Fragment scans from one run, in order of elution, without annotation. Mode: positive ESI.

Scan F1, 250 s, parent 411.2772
strong (>30%): 351.257
medium (5-30%): 312.327 411.282
weak (<5%): 100.111 281.182

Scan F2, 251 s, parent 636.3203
strong (>30%): 619.294
medium (5-30%): 589.286 636.323

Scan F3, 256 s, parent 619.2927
strong (>30%): 619.295
medium (5-30%): 533.217 589.285
weak (<5%): 100.114 117.009 184.073 339.257 361.160 417.209 479.343 507.158 559.138 559.400 561.413 563.227 575.265 584.435 617.315

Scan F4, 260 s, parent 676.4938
strong (>30%): 616.176 676.491
medium (5-30%): 100.113
weak (<5%): 184.073 557.150 577.475 618.186 641.481 659.385

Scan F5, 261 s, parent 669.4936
strong (>30%): 669.489
medium (5-30%): 486.428 610.419

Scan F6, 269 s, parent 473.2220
strong (>30%): 417.160 473.222
medium (5-30%): 147.020 305.034 361.096
weak (<5%): 147.117 165.032 210.991 229.002

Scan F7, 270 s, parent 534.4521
strong (>30%): 100.112 397.042 433.152 435.348 439.125 452.380 474.312 534.445
medium (5-30%): 83.083 88.119 223.131 264.273 336.173 361.182 377.091 383.061 411.093 417.334 417.350 418.160 427.107 436.298 451.244 478.217 517.232 517.321
weak (<5%): 197.128 478.201

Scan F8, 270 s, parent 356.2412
strong (>30%): 339.345 356.241
medium (5-30%): 88.114 100.113 255.122 322.316 338.336
weak (<5%): 83.089 162.948 227.125 262.250 296.197 304.308

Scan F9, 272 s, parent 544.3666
strong (>30%): 100.113 544.368
medium (5-30%): 184.074 468.176 484.218 509.334 527.436
weak (<5%): 227.081 509.303

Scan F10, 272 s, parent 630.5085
strong (>30%): 630.512
medium (5-30%): 100.115 119.084 414.289 531.267 570.267 571.291 589.387 589.403 613.422 613.507
weak (<5%): 83.088 88.114 133.064 240.135 595.464

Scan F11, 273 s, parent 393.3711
strong (>30%): 149.024 150.027 151.028 393.369
medium (5-30%): 57.074 71.088 100.114 109.100 113.134 123.121 167.034 168.035 169.039 225.162 262.151 272.931 281.165 310.155 335.248
weak (<5%): 67.058 72.089 81.071 279.149 280.151 310.186

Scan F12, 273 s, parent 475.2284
strong (>30%): 419.165 475.227
medium (5-30%): 147.020 363.102 417.159 418.161
weak (<5%): 148.025 361.097 362.098

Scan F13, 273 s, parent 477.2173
strong (>30%): 279.115 335.178 361.096 417.159
medium (5-30%): 213.164 215.143 223.052 243.175 271.205 305.034 477.217
weak (<5%): 159.080 193.041

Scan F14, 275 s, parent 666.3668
strong (>30%): 621.310 666.368
medium (5-30%): 509.185 565.247
weak (<5%): 433.151 453.123

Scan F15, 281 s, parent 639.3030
strong (>30%): 566.251 622.313
medium (5-30%): 223.052 271.207 272.210 279.115 280.119 335.178 336.182 453.123 454.127 509.185 510.189 565.249 621.311
weak (<5%): 224.056 623.951 624.325

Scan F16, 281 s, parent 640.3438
strong (>30%): 623.315
medium (5-30%): 454.127 455.130 510.189 511.192 566.252 567.254 622.314 640.342
weak (<5%): 223.052 280.119 336.181 337.184

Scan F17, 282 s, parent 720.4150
strong (>30%): 621.310 720.413
medium (5-30%): 100.113
weak (<5%): 55.058 83.088 509.186 565.247 718.111

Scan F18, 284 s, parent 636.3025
strong (>30%): 619.294
medium (5-30%): 337.158 509.189
weak (<5%): 265.101 321.158 507.172 621.309

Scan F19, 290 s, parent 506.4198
strong (>30%): 88.077 88.113
weak (<5%): 100.113

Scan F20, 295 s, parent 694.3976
strong (>30%): 579.530 694.397
medium (5-30%): 74.098

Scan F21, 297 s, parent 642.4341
strong (>30%): 625.413
medium (5-30%): 105.070 385.300 505.357 601.448 625.320
weak (<5%): 119.085 327.238 328.234 582.410

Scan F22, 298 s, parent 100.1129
strong (>30%): 55.058 83.087 100.114
weak (<5%): 53.041

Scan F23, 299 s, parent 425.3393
strong (>30%): 425.338
medium (5-30%): 88.112 326.284
weak (<5%): 55.055 59.058 84.077 100.109 109.103 151.088 172.975 240.152 325.290 326.308 326.338 338.351 365.263 365.280 408.341 408.385

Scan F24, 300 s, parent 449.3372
strong (>30%): 59.063 449.336
medium (5-30%): 350.339 350.356
weak (<5%): 84.086 366.205

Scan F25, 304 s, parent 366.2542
strong (>30%): 279.090 282.185 284.295 324.196
medium (5-30%): 84.083 88.076 88.114 100.116 201.048 222.118 223.106 283.170 314.928 331.273
weak (<5%): 139.027

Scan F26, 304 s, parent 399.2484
strong (>30%): 199.073 256.963 299.163 338.963 381.322
medium (5-30%): 55.057 59.066 101.100 173.097 175.016 180.983 199.094 241.155 255.197 259.209
weak (<5%): 225.088

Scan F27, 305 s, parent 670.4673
strong (>30%): 385.287 385.303 519.368 653.444 670.465
medium (5-30%): 119.083 135.082 239.236 501.359 653.408 653.473
weak (<5%): 653.376

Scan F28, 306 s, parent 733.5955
strong (>30%): 675.543
medium (5-30%): 184.074 733.596

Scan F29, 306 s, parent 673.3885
strong (>30%): 184.073
medium (5-30%): 59.068 574.385 574.414 655.545 656.532 673.394

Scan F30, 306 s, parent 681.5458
strong (>30%): 681.551
medium (5-30%): 498.485 621.309 622.473
weak (<5%): 468.473 474.463 492.477 509.180 565.240

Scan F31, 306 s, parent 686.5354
strong (>30%): 184.073 638.449 675.540 686.529
medium (5-30%): 514.459
weak (<5%): 656.993

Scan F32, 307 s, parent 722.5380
strong (>30%): 722.532
medium (5-30%): 184.073
weak (<5%): 100.114 101.112 102.127 468.352 621.298 623.328 663.415 664.482 675.549 704.550

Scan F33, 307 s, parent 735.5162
strong (>30%): 677.548
medium (5-30%): 184.073 185.076 676.552 697.529 705.512 735.521
weak (<5%): 514.461 638.443 697.501 705.491

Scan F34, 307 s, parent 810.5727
strong (>30%): 752.521 810.581
medium (5-30%): 184.073

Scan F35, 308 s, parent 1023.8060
strong (>30%): 675.545 697.520 1023.802
medium (5-30%): 184.073 514.452 638.450 1005.644
weak (<5%): 519.482 536.500 657.520 698.537 1005.667

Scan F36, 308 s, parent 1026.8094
strong (>30%): 697.524 1026.806
medium (5-30%): 638.459 681.554 698.523
weak (<5%): 622.483

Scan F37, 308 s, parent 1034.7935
strong (>30%): 697.526 1034.787
medium (5-30%): 638.451
weak (<5%): 514.458 698.529

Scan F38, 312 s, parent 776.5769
strong (>30%): 776.577
medium (5-30%): 184.073
weak (<5%): 450.294 504.348 522.354 716.460 717.434 717.459 758.575 774.094

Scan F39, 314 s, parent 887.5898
strong (>30%): 810.496 887.587
medium (5-30%): 721.531 723.542 829.546 870.517
weak (<5%): 88.077 88.114 104.109 184.077 293.008 570.256 574.287 627.517 664.460 664.479 701.548 702.558 720.537 721.035 724.564 810.547 811.620 827.455 827.490 827.512 829.521 835.542

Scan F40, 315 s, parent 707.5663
strong (>30%): 707.566
medium (5-30%): 524.501 648.494
weak (<5%): 494.496 500.486 518.490

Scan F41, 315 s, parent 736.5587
strong (>30%): 678.506
medium (5-30%): 184.073 736.556

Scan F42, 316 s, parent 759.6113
strong (>30%): 701.559
medium (5-30%): 184.074 759.607

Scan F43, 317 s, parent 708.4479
strong (>30%): 621.346 708.448
medium (5-30%): 88.113 649.496
weak (<5%): 524.496 525.503

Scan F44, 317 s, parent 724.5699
strong (>30%): 541.479 665.470
medium (5-30%): 540.473 664.466

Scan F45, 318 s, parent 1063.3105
strong (>30%): 701.559 723.542 724.541 1063.317
medium (5-30%): 184.075 664.460 665.480 699.531 701.505 702.539 702.564
weak (<5%): 540.466 673.344 673.366 700.486 713.049 725.531 725.554 726.542 740.512

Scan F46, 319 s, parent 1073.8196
strong (>30%): 723.540 1073.814
medium (5-30%): 664.462
weak (<5%): 724.558

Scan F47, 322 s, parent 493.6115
strong (>30%): 100.114 102.130 430.375 448.351
medium (5-30%): 88.113 101.114 103.089 141.159 149.025 165.090 251.042 289.188 290.177 364.162 364.175 367.353 394.241 420.232 429.365 429.382 445.368 447.344 476.285 476.301
weak (<5%): 103.127 166.092 419.253 492.034

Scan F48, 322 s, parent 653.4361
strong (>30%): 653.440
medium (5-30%): 119.086
weak (<5%): 105.069 133.065 385.302 515.360 533.337 635.424

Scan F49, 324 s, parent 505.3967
strong (>30%): 59.063 505.401
medium (5-30%): 445.377 470.369 503.849
weak (<5%): 59.085 115.094 392.228 392.241

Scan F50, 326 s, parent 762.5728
strong (>30%): 704.522 762.574
medium (5-30%): 184.073

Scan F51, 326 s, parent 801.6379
strong (>30%): 742.448 801.646
medium (5-30%): 184.073 618.457 743.541
weak (<5%): 596.477 617.456 741.443

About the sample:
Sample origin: Homo sapiens
Sample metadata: clinical group: healthy control; material: plasma; treatment: peak exercise; method: reversed-phase LC-MS, positive mode, QTOF
Project: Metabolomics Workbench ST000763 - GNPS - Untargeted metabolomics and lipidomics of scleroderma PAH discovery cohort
